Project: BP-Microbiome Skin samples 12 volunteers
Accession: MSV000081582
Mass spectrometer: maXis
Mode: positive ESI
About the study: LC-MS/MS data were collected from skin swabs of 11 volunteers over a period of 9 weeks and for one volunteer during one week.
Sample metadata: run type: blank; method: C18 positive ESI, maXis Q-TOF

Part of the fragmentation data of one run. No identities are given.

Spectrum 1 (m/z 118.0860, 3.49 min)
108.0423|1
118.0861|100

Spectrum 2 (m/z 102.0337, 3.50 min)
79.0166|39
84.9565|43
85.0317|34
88.0224|100
97.0293|47
100.0305|42

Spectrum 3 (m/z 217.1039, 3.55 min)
193.0396|22
217.1057|100

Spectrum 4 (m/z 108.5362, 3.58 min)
87.0035|19
95.0072|15
95.5078|21
96.5051|7
97.5136|21
98.5117|100
106.5206|19

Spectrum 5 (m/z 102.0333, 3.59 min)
79.0174|82
88.0257|100
97.0283|92
100.0304|80

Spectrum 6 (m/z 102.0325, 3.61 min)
79.0174|97
84.9546|21
88.0223|97
97.0288|100

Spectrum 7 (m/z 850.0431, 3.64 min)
261.1130|36
321.8954|39
342.9250|34
390.9597|30
451.9559|28
456.2811|34
480.9107|38
518.2494|34
554.8514|26
583.9507|41
617.0930|31
619.9011|35
632.4615|28
632.8715|61
675.9900|29
693.9808|38
695.9775|28
707.0872|48
732.7201|29
732.8331|33
758.0102|53
802.9285|39
807.9960|100
808.1531|39
808.9953|27
829.2723|32
839.8620|32
850.0390|52

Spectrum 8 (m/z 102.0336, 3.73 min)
79.0174|46
88.0204|100
88.0440|5
97.0268|46

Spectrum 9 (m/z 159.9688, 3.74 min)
84.9547|24
95.0829|26
114.1517|3
131.9740|27
141.9655|33
159.9700|100

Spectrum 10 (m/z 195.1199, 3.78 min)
91.0538|100
125.0628|93
137.0739|58
151.0934|98
178.0706|84

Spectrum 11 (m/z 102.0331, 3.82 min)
84.9583|48
88.0219|100
90.9021|20
97.0264|94
102.0346|92

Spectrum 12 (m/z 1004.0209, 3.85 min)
247.0453|23
519.1594|16
534.2418|24
584.8061|20
622.7801|19
627.1334|23
661.9996|14
694.7352|13
705.8190|15
709.7326|18
729.9622|15
749.0065|35
812.7256|13
830.6982|31
858.8702|17
880.2426|18
897.4534|18
900.6960|21
925.7703|14
926.7625|28
928.9122|14
942.4479|10
943.9872|100
944.9833|55
945.0219|41
945.2267|17
948.9095|10
949.1116|19

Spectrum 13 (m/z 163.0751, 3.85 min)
84.9595|86
91.0538|28
101.0390|97
105.0384|90
125.9826|100
139.9786|65
140.9836|79

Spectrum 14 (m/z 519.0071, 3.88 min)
115.0241|52
133.0845|52
150.9664|42
159.1017|44
177.1222|40
179.1146|44
199.1272|36
224.9326|41
231.0195|35
232.1267|52
233.7894|43
234.1422|45
239.0897|38
290.0510|34
290.3185|31
318.8781|44
323.1128|39
368.4562|58
413.9319|51
442.4845|35
451.4911|38
498.4930|44
499.9854|40
507.4876|100
507.9871|42
508.5069|44
511.9870|36
519.0008|40

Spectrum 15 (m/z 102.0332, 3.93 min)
79.0175|63
84.9694|55
88.0213|100
90.0230|62
97.0284|59
100.0326|66
100.1300|17

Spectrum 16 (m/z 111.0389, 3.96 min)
87.0015|69
88.0235|84
91.0272|70
97.0296|86
99.9708|25
100.0330|100
102.0326|62

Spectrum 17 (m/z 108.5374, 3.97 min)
81.9366|56
98.0127|100
99.0348|47
99.1219|43

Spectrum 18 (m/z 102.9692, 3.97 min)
79.0174|48
84.9565|35
88.0216|100
90.0229|50
97.0233|49
97.1252|18
100.0225|23

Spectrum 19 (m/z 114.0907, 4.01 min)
112.7943|32
114.0583|36
114.0911|100

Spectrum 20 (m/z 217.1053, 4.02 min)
82.9439|37
155.0656|21
192.9623|42
200.0682|65
217.1056|100

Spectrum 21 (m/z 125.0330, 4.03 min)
99.0250|100
122.1323|11

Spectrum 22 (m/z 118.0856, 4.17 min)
91.0387|13
118.0867|100

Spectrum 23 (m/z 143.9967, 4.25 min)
100.0305|100
120.9839|62
122.9642|84

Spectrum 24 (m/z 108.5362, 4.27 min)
87.0025|53
97.5135|51
98.0186|47
98.5114|100
102.2495|16
105.3360|21

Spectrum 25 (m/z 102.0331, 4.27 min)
79.0170|59
81.0179|46
84.9601|34
87.9899|29
88.0267|100
88.0589|6
94.0409|34
97.0253|34

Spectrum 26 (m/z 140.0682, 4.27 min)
84.9574|61
85.9598|44
86.0022|19
96.0779|38
97.9891|35
102.9696|83
116.9638|42
123.0346|57
140.0642|100

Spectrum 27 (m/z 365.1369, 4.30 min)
151.0983|29
208.8795|47
217.0835|26
234.0265|35
270.8614|27
286.9041|22
301.1445|16
302.1665|35
308.8760|33
321.1289|53
340.8958|56
361.0830|45
363.1750|22
365.1355|100

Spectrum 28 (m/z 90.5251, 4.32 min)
75.2172|50
79.0138|60
88.0253|100

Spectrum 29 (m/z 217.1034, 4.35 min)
97.1154|62
97.9872|30
143.0351|63
176.1156|36
183.1073|67
199.0908|34
217.1025|100

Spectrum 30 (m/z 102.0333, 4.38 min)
84.9583|54
88.0225|100
88.1256|28
88.9303|11
97.0253|52

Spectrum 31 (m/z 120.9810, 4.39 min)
79.0174|70
84.9583|82
88.0234|59
102.0968|100
102.9644|61
102.9785|83
120.9794|18

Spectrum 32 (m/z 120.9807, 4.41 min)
84.9638|63
99.9549|70
102.0346|84
110.0163|100

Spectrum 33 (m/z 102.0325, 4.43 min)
79.0139|12
88.0235|100
97.0276|64
98.1112|5

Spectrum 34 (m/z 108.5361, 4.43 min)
87.0044|22
88.0235|100
90.9496|89
98.0108|97

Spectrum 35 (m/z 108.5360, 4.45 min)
87.0045|100
90.9458|75
96.0060|92
105.0161|66

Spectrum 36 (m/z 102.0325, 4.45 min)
79.0197|99
84.9621|36
85.0171|12
88.0219|100
92.0258|38
92.9301|65
97.0266|60
100.0296|59

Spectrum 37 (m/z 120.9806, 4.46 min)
84.9577|100
88.8911|7
97.0313|65
102.9723|83
109.0157|86
120.9813|64

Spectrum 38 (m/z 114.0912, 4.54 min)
113.0732|15
114.0625|15
114.0913|100
114.1136|17

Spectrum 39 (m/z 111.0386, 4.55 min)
87.0025|22
88.0265|100
97.0312|43
98.0305|78
99.0088|70
106.0309|60

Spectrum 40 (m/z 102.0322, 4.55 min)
79.0192|44
88.0226|100
88.0403|39
97.0253|40

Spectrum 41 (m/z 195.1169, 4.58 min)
80.9481|35
135.0473|48
136.0703|35
151.0348|30
158.9663|31
179.0827|50
180.0177|36
195.1201|100

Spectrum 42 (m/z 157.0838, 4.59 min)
126.0452|100
134.0076|94
140.0835|45
141.0900|73
157.0867|56

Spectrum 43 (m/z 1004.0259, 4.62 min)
119.9824|34
223.0971|22
267.9904|33
288.9183|27
431.2585|23
501.3471|31
514.2482|21
518.3134|20
529.9229|25
587.1454|27
609.0461|35
707.3046|29
725.3942|21
729.0449|30
751.0380|31
783.7469|25
787.4912|22
803.3857|35
839.9781|27
852.9623|22
908.5175|20
942.8090|35
943.9901|100
944.9735|49
945.0750|36
949.3270|21
956.9249|25
988.8253|23

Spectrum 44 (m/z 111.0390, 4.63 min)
79.0174|66
87.0007|75
88.0188|57
91.0349|56
96.0089|100
97.0322|63
97.0449|86
99.0127|65
100.0146|17
100.0345|56
100.1021|61
101.1011|42
102.0286|53

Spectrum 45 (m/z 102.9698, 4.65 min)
79.0174|100
88.0235|86
91.0576|13
91.0975|9
92.0067|17
92.0620|5
97.0293|76
100.0305|13

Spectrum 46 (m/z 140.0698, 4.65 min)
82.0267|39
84.9584|57
102.9697|100
103.9715|51
120.9773|31

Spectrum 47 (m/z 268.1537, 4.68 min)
90.9059|86
147.0885|100
177.0508|63
191.1743|76
196.0062|10
217.0105|75
233.1152|63

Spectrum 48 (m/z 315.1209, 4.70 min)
149.0575|100
197.2299|29
217.0779|51
221.7775|5
240.1668|17
278.9232|50
279.2520|55
281.9893|31

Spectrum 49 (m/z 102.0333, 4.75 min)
79.0194|100
84.9601|42
88.0214|85
97.0292|34
100.0364|51

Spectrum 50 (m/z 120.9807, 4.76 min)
88.0225|72
97.0302|53
98.0265|50
100.0146|14
102.0346|71
102.9674|100
111.0365|68

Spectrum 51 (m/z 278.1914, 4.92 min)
90.9778|100
105.0629|77
106.8760|39
115.0519|57
117.0665|82
141.0663|37
157.0001|52
179.0882|39
180.0845|72
183.1197|52
190.0820|38
197.7888|7
219.0566|82
233.1315|67
234.1272|50
234.1698|59
237.0288|54
243.2111|76
251.0768|62
261.1003|62
261.1517|57
